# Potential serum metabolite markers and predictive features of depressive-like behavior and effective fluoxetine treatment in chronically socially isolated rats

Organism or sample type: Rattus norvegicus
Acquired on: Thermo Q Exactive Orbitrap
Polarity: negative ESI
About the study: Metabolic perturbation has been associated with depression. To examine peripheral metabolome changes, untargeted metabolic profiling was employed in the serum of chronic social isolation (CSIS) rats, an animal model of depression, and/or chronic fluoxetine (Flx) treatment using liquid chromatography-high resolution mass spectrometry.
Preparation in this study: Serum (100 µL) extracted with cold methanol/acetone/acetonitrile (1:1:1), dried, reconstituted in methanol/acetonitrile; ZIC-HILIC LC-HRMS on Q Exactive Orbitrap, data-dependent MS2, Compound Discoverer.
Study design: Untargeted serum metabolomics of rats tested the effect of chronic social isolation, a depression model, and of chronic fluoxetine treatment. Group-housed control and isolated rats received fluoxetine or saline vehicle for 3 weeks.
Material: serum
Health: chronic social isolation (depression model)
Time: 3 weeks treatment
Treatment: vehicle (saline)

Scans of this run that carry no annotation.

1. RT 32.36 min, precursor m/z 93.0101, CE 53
51.650 47
55.432 39
59.519 43
60.557 39
65.014 100
86.834 41
93.010 69

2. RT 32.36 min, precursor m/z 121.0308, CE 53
50.632 82
63.073 85
66.777 80
70.249 84
74.683 79
75.697 83
104.382 98
112.399 100

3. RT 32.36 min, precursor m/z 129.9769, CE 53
57.892 63
62.340 71
69.374 84
73.333 71
109.526 100

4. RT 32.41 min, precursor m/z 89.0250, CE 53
63.091 1
71.014 4
87.009 2
89.025 100

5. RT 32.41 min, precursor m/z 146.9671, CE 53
61.988 100

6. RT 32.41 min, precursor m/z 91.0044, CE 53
54.131 71
55.232 73
73.397 73
83.442 100

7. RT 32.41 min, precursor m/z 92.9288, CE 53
54.017 43
65.015 100
92.929 57

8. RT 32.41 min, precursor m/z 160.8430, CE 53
50.737 33
57.187 42
142.645 47
160.843 100

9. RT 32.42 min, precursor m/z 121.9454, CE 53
52.999 14
61.988 100
63.024 17
91.974 19

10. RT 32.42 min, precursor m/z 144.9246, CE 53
76.319 76
93.620 79
102.217 85
108.796 81
113.034 75
118.524 100
130.095 93
134.294 87

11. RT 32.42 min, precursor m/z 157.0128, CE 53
52.108 79
53.856 91
55.868 88
57.523 85
57.955 73
78.248 93
89.025 100
89.434 96
100.145 78
139.057 89

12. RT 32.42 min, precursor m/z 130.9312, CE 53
51.474 74
58.962 73
63.416 70
81.970 85
96.942 100
112.232 85
119.628 82
